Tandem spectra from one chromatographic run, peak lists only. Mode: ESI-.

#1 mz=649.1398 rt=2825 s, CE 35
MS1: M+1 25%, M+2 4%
605.197 (100)

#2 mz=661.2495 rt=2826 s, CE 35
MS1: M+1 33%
617.324 (100), 643.138 (4)

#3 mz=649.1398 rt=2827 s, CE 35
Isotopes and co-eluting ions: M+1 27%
605.185 (100)

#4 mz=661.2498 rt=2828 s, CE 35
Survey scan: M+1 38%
417.236 (3), 437.532 (2), 485.360 (6), 505.510 (2), 563.276 (2), 599.725 (2), 615.085 (6), 617.468 (100), 629.663 (3), 643.138 (12)

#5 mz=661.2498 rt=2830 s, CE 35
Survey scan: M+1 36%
305.987 (2), 563.278 (12), 573.350 (3), 617.378 (100), 629.470 (2), 643.342 (4)

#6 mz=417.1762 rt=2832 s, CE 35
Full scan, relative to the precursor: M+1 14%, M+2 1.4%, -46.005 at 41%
203.017 (3), 371.012 (100), 399.218 (2)

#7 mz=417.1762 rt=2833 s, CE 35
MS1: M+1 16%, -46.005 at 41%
203.107 (3), 371.047 (100)

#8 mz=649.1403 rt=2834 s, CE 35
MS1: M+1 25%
271.101 (2), 306.366 (2), 308.185 (4), 347.314 (2), 355.171 (3), 397.282 (24), 472.229 (6), 487.163 (4), 513.241 (3), 523.181 (7), 524.235 (2), 527.297 (3), 529.199 (3), 533.523 (2), 549.506 (4), 567.055 (3), 586.440 (3), 587.409 (9), 601.052 (2), 605.289 (100), 616.745 (2), 630.415 (13), 631.393 (24)

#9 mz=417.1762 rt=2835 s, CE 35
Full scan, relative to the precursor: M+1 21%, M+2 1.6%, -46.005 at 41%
153.093 (3), 237.239 (2), 311.312 (3), 371.107 (100), 399.312 (3)

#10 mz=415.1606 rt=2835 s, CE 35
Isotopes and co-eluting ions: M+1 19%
136.868 (14), 168.801 (14), 179.136 (23), 180.953 (16), 196.062 (69), 200.957 (8), 206.205 (20), 207.199 (36), 209.986 (16), 211.077 (100), 239.072 (23), 252.181 (16), 254.219 (7), 269.186 (19), 271.198 (33), 291.280 (21), 294.017 (47), 297.258 (9), 299.914 (16), 353.269 (8), 355.338 (39), 370.944 (86), 373.129 (26), 385.094 (27), 397.246 (42), 399.076 (21), 400.058 (39), 401.287 (10)

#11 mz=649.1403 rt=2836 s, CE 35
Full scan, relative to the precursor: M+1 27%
397.212 (9), 467.351 (3), 487.453 (3), 505.473 (4), 513.147 (3), 523.463 (3), 569.316 (2), 586.643 (4), 588.401 (5), 589.434 (4), 603.522 (3), 605.198 (100), 613.463 (4), 630.461 (7), 631.240 (11)

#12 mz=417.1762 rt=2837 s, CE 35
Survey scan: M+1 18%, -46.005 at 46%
202.958 (3), 311.015 (2), 371.059 (100)

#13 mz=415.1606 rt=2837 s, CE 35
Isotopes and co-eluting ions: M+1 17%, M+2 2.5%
151.043 (6), 161.114 (5), 168.946 (11), 178.829 (30), 196.082 (14), 206.067 (19), 210.997 (24), 227.199 (4), 235.997 (24), 241.098 (7), 252.222 (16), 253.140 (5), 271.040 (12), 277.175 (10), 285.103 (10), 300.261 (3), 341.393 (5), 343.167 (5), 368.392 (6), 371.254 (18), 372.314 (9), 373.101 (4), 382.974 (14), 396.677 (46), 397.414 (44), 400.112 (100)

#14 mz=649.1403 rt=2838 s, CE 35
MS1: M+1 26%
397.202 (5), 472.292 (2), 473.167 (3), 513.045 (3), 586.687 (3), 587.473 (2), 589.318 (4), 605.253 (100), 613.313 (3), 630.271 (5), 631.387 (17)

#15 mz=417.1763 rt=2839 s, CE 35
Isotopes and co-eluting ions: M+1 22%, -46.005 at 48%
371.025 (100)

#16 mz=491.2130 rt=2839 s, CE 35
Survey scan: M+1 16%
310.967 (5), 445.292 (100)

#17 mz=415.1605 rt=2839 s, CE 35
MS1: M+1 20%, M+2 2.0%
141.187 (38), 196.062 (12), 198.995 (7), 211.134 (98), 218.970 (21), 227.043 (56), 240.859 (16), 243.010 (8), 253.026 (77), 268.110 (39), 282.826 (17), 295.326 (34), 327.392 (77), 355.252 (72), 356.324 (15), 369.280 (11), 371.267 (26), 385.454 (18), 386.315 (17), 397.225 (100)

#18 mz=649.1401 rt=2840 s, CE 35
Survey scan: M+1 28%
466.486 (2), 486.938 (3), 501.261 (3), 513.667 (2), 523.172 (2), 527.308 (2), 531.220 (3), 587.359 (2), 588.137 (3), 589.362 (3), 605.281 (100), 613.345 (6), 630.675 (11), 631.342 (36)

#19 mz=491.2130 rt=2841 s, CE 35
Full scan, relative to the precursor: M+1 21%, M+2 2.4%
311.020 (5), 445.298 (100)

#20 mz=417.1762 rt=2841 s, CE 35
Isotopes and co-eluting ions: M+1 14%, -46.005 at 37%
120.944 (3), 122.848 (2), 150.992 (3), 166.035 (3), 180.902 (4), 186.990 (9), 202.930 (6), 205.068 (5), 213.079 (6), 237.170 (3), 329.174 (2), 349.185 (3), 353.102 (4), 371.210 (100), 373.279 (10), 374.983 (3), 384.993 (3), 389.452 (5), 399.161 (14), 402.446 (11)

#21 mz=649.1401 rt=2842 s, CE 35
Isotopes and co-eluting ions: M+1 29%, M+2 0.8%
260.189 (13), 271.233 (11), 277.041 (9), 365.002 (13), 387.265 (22), 397.064 (18), 422.210 (6), 427.303 (8), 443.246 (20), 458.890 (14), 469.395 (28), 471.197 (6), 477.782 (14), 503.158 (10), 504.608 (26), 517.133 (9), 522.143 (9), 523.306 (25), 546.337 (17), 563.091 (18), 564.990 (20), 577.424 (8), 587.153 (6), 588.123 (6), 589.560 (36), 605.354 (100), 630.847 (87), 631.472 (91)

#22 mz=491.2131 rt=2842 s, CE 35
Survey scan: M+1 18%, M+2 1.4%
311.043 (4), 445.179 (100)

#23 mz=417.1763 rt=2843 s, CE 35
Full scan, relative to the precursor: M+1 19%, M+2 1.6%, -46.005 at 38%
151.036 (29), 152.904 (13), 166.106 (53), 179.150 (87), 181.164 (100), 211.998 (8), 252.188 (24), 255.266 (18), 267.240 (7), 272.980 (18), 356.854 (23), 359.267 (15), 385.188 (35), 387.253 (78), 399.440 (51), 402.133 (18)

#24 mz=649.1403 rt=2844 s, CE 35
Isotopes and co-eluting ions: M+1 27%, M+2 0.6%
272.106 (9), 329.282 (11), 379.351 (10), 397.175 (9), 422.376 (11), 431.289 (9), 466.282 (19), 472.401 (27), 473.550 (25), 475.685 (13), 487.399 (11), 495.189 (11), 505.228 (23), 530.359 (10), 547.577 (28), 561.353 (24), 574.043 (13), 586.441 (9), 587.370 (24), 588.310 (41), 589.237 (13), 595.186 (14), 603.440 (21), 605.342 (63), 613.282 (45), 616.831 (12), 630.577 (89), 631.478 (100)

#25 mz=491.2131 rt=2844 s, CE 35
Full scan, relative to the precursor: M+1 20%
310.999 (4), 445.257 (100)

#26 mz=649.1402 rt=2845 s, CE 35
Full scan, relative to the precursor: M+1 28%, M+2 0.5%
190.973 (23), 440.178 (14), 448.303 (25), 466.793 (11), 472.853 (14), 480.293 (11), 485.128 (11), 496.216 (13), 498.542 (12), 501.812 (20), 504.816 (12), 506.272 (9), 523.302 (58), 536.753 (12), 543.332 (14), 545.386 (19), 567.796 (16), 578.207 (11), 587.391 (100), 588.039 (13), 589.263 (29), 595.322 (15), 605.209 (40), 606.505 (13), 613.236 (67), 630.390 (30), 631.262 (81), 632.368 (15)

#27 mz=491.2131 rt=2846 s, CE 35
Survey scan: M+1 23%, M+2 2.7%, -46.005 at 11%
311.049 (5), 445.220 (100)

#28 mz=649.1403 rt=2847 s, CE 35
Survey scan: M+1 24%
273.098 (10), 306.079 (11), 336.872 (12), 439.365 (19), 457.955 (26), 471.942 (32), 472.838 (30), 475.561 (40), 481.239 (9), 485.707 (28), 504.346 (9), 505.249 (30), 514.329 (12), 515.357 (6), 517.157 (30), 546.450 (4), 586.896 (22), 588.551 (8), 589.215 (21), 595.286 (31), 605.243 (79), 612.342 (54), 630.393 (100), 631.670 (37)

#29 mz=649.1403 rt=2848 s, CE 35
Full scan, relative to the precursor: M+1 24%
261.213 (7), 300.134 (7), 315.109 (27), 343.141 (5), 413.221 (10), 446.077 (7), 462.077 (4), 473.674 (6), 505.349 (9), 511.270 (6), 519.485 (13), 529.382 (5), 531.391 (5), 565.291 (6), 571.493 (5), 572.260 (12), 577.425 (6), 579.477 (4), 589.445 (6), 590.588 (12), 591.532 (5), 604.985 (16), 607.251 (100), 614.030 (5), 615.186 (36), 621.521 (5), 632.741 (40), 633.542 (27)

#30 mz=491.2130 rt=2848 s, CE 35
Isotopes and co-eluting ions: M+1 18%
310.872 (3), 444.667 (4), 445.319 (100), 473.447 (2)

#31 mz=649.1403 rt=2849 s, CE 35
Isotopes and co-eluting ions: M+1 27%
293.186 (17), 337.304 (17), 340.036 (38), 466.077 (81), 471.220 (43), 511.066 (22), 515.524 (12), 519.064 (13), 569.593 (28), 589.590 (43), 605.332 (100), 612.515 (65), 630.668 (56), 631.398 (21)

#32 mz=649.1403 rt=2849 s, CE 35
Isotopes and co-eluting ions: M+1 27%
311.289 (2), 315.248 (6), 357.376 (2), 406.337 (5), 417.157 (4), 418.453 (3), 431.226 (2), 432.105 (2), 446.425 (5), 464.179 (3), 468.349 (3), 469.552 (3), 489.401 (4), 505.317 (11), 507.463 (2), 518.287 (3), 578.381 (14), 589.370 (3), 591.381 (3), 606.413 (4), 607.265 (100), 608.766 (3), 615.316 (14), 632.403 (36), 633.522 (16)

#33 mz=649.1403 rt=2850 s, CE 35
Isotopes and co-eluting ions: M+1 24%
242.146 (24), 424.493 (6), 450.252 (11), 471.453 (17), 474.106 (5), 503.252 (18), 504.923 (7), 517.390 (9), 569.057 (23), 586.584 (6), 598.435 (14), 600.407 (12), 605.033 (100), 605.748 (23), 618.403 (20), 630.595 (20), 631.552 (12)

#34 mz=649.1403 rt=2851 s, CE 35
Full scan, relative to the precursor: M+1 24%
494.109 (4), 591.698 (3), 607.274 (100), 632.478 (2), 633.367 (7)

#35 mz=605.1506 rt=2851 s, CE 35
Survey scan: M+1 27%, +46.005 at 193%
269.114 (9), 473.203 (2), 545.220 (91), 563.261 (100)

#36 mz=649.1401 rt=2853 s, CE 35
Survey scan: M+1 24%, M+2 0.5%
323.196 (4), 411.237 (3), 439.187 (4), 448.152 (2), 469.196 (6), 487.270 (6), 524.386 (3), 568.651 (2), 587.498 (6), 603.242 (3), 605.248 (100), 617.170 (2), 630.041 (3), 631.301 (15)

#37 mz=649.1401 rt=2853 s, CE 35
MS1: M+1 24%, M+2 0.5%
501.504 (3), 519.333 (4), 607.242 (100), 614.290 (2), 633.226 (3)

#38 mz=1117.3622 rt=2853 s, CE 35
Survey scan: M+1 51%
643.557 (46), 779.620 (42), 1012.848 (73), 1053.009 (100)

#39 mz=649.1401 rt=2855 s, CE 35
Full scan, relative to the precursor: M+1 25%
291.076 (4), 323.176 (4), 325.202 (5), 347.248 (2), 443.275 (4), 445.269 (5), 451.324 (2), 469.415 (9), 473.681 (3), 485.210 (5), 487.249 (21), 506.160 (4), 511.357 (9), 523.567 (6), 571.602 (3), 587.398 (11), 589.299 (3), 605.205 (100), 612.681 (2), 613.442 (14), 619.591 (2), 631.242 (36)

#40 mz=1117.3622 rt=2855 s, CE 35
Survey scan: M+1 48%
649.051 (29), 773.839 (32), 1031.074 (10), 1085.290 (100), 1099.594 (9)

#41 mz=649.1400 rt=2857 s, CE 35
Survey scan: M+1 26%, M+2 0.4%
323.113 (8), 345.388 (3), 443.396 (9), 451.242 (3), 469.222 (20), 471.525 (5), 485.223 (4), 487.121 (31), 505.072 (4), 524.215 (12), 539.434 (3), 561.454 (4), 563.545 (5), 569.474 (3), 587.377 (7), 588.471 (4), 589.533 (5), 605.304 (100), 606.279 (3), 621.508 (3), 629.523 (2), 630.679 (9), 631.383 (25)

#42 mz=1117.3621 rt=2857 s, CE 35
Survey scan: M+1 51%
508.391 (17), 675.422 (31), 805.191 (18), 941.546 (68), 1031.646 (36), 1072.858 (100), 1081.504 (45), 1098.389 (22)

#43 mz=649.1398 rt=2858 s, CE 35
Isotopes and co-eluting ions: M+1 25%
236.050 (4), 315.270 (6), 323.168 (4), 325.218 (3), 397.223 (10), 422.396 (4), 429.425 (3), 443.203 (24), 469.261 (24), 471.403 (10), 485.381 (8), 487.293 (100), 503.489 (4), 529.253 (4), 531.414 (23), 551.712 (4), 568.364 (19), 569.265 (7), 587.495 (28), 589.240 (7), 604.387 (4), 605.316 (67), 607.586 (4), 612.248 (3), 613.282 (16), 621.390 (3), 631.056 (65), 631.756 (17)

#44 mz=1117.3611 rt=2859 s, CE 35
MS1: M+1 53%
562.899 (86), 605.586 (20), 673.280 (37), 788.711 (75), 841.636 (18), 861.474 (100), 911.314 (25), 1039.435 (21), 1073.490 (10), 1099.467 (41)

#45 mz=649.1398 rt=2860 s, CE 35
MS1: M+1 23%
323.373 (6), 469.245 (17), 487.376 (3), 587.148 (14), 605.122 (100), 606.976 (4), 613.033 (16), 630.507 (8)

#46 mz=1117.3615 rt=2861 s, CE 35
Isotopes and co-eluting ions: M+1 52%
563.554 (100), 564.470 (17), 579.252 (48), 605.485 (11), 626.616 (13), 673.403 (12), 677.112 (56), 761.382 (31), 780.985 (82), 849.526 (18), 998.785 (27), 1027.494 (49), 1073.228 (11), 1099.798 (16)

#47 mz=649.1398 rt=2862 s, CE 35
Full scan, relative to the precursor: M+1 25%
605.315 (100)

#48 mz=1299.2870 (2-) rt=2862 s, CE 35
638.269 (100)

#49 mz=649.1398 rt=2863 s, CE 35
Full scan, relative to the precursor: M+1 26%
605.233 (100)

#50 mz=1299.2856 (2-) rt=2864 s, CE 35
1268.282 (100)

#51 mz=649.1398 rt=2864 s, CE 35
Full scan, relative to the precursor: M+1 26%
605.189 (30), 606.257 (100)

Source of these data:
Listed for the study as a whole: Petroselinum crispum, blank sample
Acquired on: LTQ-FT (Thermo Fisher Scientific)
Sample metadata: cultivar: Paramount; organism: Petroselinum crispum; treatment: cultivation shelf grown; tissue: shoot
Dataset: LC-MS analysis of parsley
